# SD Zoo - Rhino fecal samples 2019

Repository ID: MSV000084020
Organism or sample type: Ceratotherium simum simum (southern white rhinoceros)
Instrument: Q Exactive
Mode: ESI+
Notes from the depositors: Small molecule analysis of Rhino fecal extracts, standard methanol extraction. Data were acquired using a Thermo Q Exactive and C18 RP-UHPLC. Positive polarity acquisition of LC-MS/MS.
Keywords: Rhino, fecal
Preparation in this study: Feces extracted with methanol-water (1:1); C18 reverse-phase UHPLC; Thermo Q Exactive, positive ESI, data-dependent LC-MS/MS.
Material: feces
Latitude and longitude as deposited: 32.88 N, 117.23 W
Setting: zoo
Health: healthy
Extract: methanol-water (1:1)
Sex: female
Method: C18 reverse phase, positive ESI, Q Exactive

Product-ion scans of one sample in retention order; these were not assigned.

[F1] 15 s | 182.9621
58.0657|1.9
68.9826|1.5
69.9187|1.7
95.0605|1.9
105.0031|3.3
109.0757|2.6
116.9881|5.9
134.9989|69.6
135.9997|7.0
140.9607|2.9
144.9831|6.5
153.0096|50.0
154.0101|5.5
154.9079|1.7
154.9676|1.9
156.9751|2.5
157.9762|1.5
158.9721|43.3
160.9764|1.8
162.9939|100.0
163.9794|2.6
163.9945|13.2
172.9783|11.8
174.9857|1.7
175.9864|1.6
176.9828|34.1
179.9907|2.5
181.0043|3.0

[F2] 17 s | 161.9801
60.0813|2.2
72.0447|1.4
84.0446|2.2
98.0603|1.6
102.0550|2.8
102.0912|1.4
103.0390|2.5
116.0708|1.3
118.0863|4.0
133.0343|2.7
138.9641|6.6
151.0452|1.3
156.9748|100.0
157.9756|5.3
161.9795|2.4

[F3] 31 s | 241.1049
55.0547|12.7
78.0043|10.0
83.0607|11.6
84.0814|11.2
141.1025|23.6
152.1051|10.8
212.9888|10.6
224.0566|12.5
241.1021|100.0

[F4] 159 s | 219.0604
173.0603|6.8
175.0725|7.5
201.0510|10.7
209.0767|8.0
219.0606|100.0

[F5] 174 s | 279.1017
53.8948|5.1
73.0331|6.8
74.0900|5.5
95.0771|6.4
113.0917|5.6
119.0494|15.5
147.0441|47.9
149.0236|9.2
233.0961|11.3
249.0913|11.2
251.1067|100.0
265.2490|6.5
279.0986|52.4

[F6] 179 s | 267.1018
107.0492|34.9
117.0700|4.8
123.0437|7.4
130.0790|5.0
131.0490|11.7
145.0648|17.1
173.0603|11.1
197.0964|6.6
207.0804|19.7
210.0669|7.6
221.0955|28.5
225.0913|84.0
239.0695|5.5
239.1069|14.0
249.0917|43.1
249.1488|5.7
267.1001|100.0

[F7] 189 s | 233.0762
54.9140|4.5
56.0407|5.6
68.0915|5.2
145.1023|5.6
176.9388|5.8
187.1482|7.4
215.0669|15.8
215.1439|8.4
233.0766|100.0

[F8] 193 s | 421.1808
84.0947|2.9
88.8614|2.6
97.1010|4.4
107.0862|3.6
125.0963|2.7
126.8969|3.2
147.8191|3.7
189.1123|7.1
233.0762|100.0
233.0994|6.6
249.0915|4.5
251.0872|9.8
263.9440|2.9
298.8694|3.9
337.1585|7.4
339.1713|4.3
355.1693|6.5
365.1531|3.2
377.1454|5.6
383.1649|56.9
384.1678|8.9
401.1765|26.2

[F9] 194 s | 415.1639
171.0336|1.5
189.0436|1.5
209.0490|2.3
227.0592|27.1
227.0816|1.4
228.0635|1.2
245.0699|100.0
246.0730|5.4
263.0804|57.1
264.0831|2.4
268.0853|1.5
415.1640|32.8

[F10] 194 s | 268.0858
53.9616|1.3
56.9653|1.8
73.0771|1.4
81.1174|1.3
107.0493|15.1
107.0852|1.9
108.0528|2.6
119.0488|1.6
145.0650|3.5
147.0446|3.6
171.0332|6.0
189.0432|5.0
201.0427|1.7
209.0487|5.2
221.0966|6.4
222.1010|2.6
225.0917|2.1
227.0591|46.6
233.1166|1.4
245.0698|100.0
246.0726|4.5
249.0914|4.1
260.1733|1.5
263.0522|2.7
263.0804|48.7
264.0853|1.8

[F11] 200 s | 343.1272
53.9608|12.7
85.8766|14.5
100.0755|18.2
281.1259|46.2
325.0701|17.4
325.1144|100.0

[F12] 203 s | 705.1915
91.8699|1.8
107.8431|2.0
267.1013|3.7
295.0959|4.9
331.0923|16.9
339.0596|5.0
355.0741|5.3
357.0688|2.9
375.0818|100.0
376.0856|10.2
376.1321|2.1
515.6140|2.0
539.7881|2.6
681.9006|2.3

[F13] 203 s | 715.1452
152.0804|3.2
188.1578|4.0
321.0205|5.4
339.0323|18.1
340.0354|6.1
341.0459|8.8
349.0157|9.4
357.0406|5.1
367.0274|35.4
385.0372|100.0
386.0390|7.9
393.1126|4.8
403.0473|12.6

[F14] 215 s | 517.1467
56.0025|4.1
95.1121|5.6
211.1444|6.4
227.8919|6.7
304.2831|6.6
448.1306|7.0
473.1582|10.6
513.2252|7.7
517.1472|100.0

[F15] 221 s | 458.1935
123.0416|3.1
138.0118|2.6
143.0100|3.5
275.0571|13.2
423.1204|3.5
458.1943|100.0

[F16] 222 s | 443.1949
93.0698|2.9
160.0964|5.6
223.0644|4.3
241.0748|27.4
259.0854|100.0
260.0895|4.4
277.0961|83.5
278.0981|4.6
302.1967|7.2
366.8189|2.9
440.4370|2.5
443.1961|44.5

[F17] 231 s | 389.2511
104.0709|6.4
135.9404|4.4
145.0462|4.4
232.1348|5.2
389.2507|100.0

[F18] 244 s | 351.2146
50.9764|2.4
135.1411|3.2
215.9542|3.4
255.7455|3.3
293.1357|3.8
331.0489|3.6
351.2145|100.0

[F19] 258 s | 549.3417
54.0304|2.2
65.0918|2.6
85.0618|3.3
86.9157|3.4
123.0422|4.0
124.8883|3.3
299.1758|52.1
300.1832|100.0
301.1867|13.1
424.2596|9.2
425.2672|13.0
549.3414|37.5

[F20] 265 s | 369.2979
87.0416|4.2
156.8835|4.5
170.0197|4.5
209.0788|7.2
241.1304|4.3
333.7956|4.9
369.2984|100.0

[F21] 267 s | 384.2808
62.0074|8.6
123.0416|9.8
384.2815|100.0

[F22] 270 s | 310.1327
52.8962|1.5
56.9653|1.6
81.0702|3.2
83.0857|2.1
93.0701|2.3
95.0857|3.1
109.0651|2.3
109.1016|2.6
121.1018|2.0
133.1011|2.2
213.0798|7.8
231.0907|8.4
237.1110|2.1
239.0954|10.2
239.1809|1.8
251.0953|8.5
251.1188|1.8
257.1061|5.6
269.1064|48.7
270.1101|1.8
287.1169|99.5
288.1200|5.9
305.1276|100.0
306.1308|6.9
310.1335|4.0

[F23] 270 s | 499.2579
165.7960|1.0
173.1747|1.0
204.7735|1.1
213.0800|3.0
231.0905|2.2
239.0948|3.2
251.0959|4.4
257.1062|2.5
269.1059|33.5
270.1099|1.8
287.1168|97.5
288.1196|6.8
305.1275|100.0
306.1311|7.7
310.1324|2.1
323.1385|1.6
328.1437|1.5
499.2582|35.2

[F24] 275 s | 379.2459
72.0811|5.7
113.8717|2.6
146.8111|2.3
361.2443|4.4
361.2820|16.4
379.2467|100.0

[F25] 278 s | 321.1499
96.9395|2.1
109.1009|1.9
220.0099|2.3
236.1708|2.0
258.1587|10.9
290.1494|36.2
290.7546|2.1
291.1527|2.4
321.1497|100.0

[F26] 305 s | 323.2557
57.8960|5.4
106.8961|6.7
235.1303|9.3
323.2561|100.0

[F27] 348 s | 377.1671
56.9653|38.9
130.8661|7.0
151.8921|6.7
170.9639|26.4
188.9745|11.9
281.1785|14.3
295.1945|35.7
299.1885|70.0
313.2039|9.4
317.2011|25.7
359.1559|15.9
377.1655|100.0

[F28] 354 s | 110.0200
67.0547|4.3
67.9353|1.1
68.9431|1.1
72.9375|3.1
77.9990|9.7
79.0544|1.3
81.0701|3.7
86.0065|4.0
87.0042|100.0
88.0041|3.0
90.9477|2.3
96.0094|13.1
97.0101|1.0
105.0034|1.5

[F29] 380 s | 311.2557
65.9015|6.1
70.0564|5.3
95.0856|8.1
123.0418|18.4
133.1032|6.0
137.0576|6.2
181.0834|7.1
237.1100|16.9
271.9088|6.7
311.2563|100.0

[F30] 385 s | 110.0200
67.0547|4.5
67.9352|1.3
72.9374|3.2
77.9990|11.3
79.0545|1.9
81.0702|4.3
86.0064|4.0
87.0042|100.0
88.0043|3.7
90.9480|2.9
95.0118|1.0
96.0094|13.2
97.0098|2.1
105.0034|1.7

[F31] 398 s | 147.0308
64.9277|2.1
78.9975|1.1
91.0546|1.5
97.0077|3.8
102.9895|1.5
105.9535|1.1
119.0856|2.5
122.0192|5.1
123.9644|13.1
124.0150|100.0
130.0289|1.1
142.0257|14.8
147.0311|3.7

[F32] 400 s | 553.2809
126.9801|3.7
177.1502|3.8
378.0823|4.1
523.2722|17.6
529.5821|4.5
553.2836|100.0

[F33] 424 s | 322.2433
174.1795|5.1
197.9654|4.3
235.1296|5.3
265.1041|9.5
322.2432|100.0

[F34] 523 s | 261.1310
85.8902|5.9
125.1487|7.0
161.0964|6.6
261.1316|100.0

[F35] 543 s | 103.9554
58.0655|15.4
62.9295|100.0

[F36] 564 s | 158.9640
90.9767|100.0
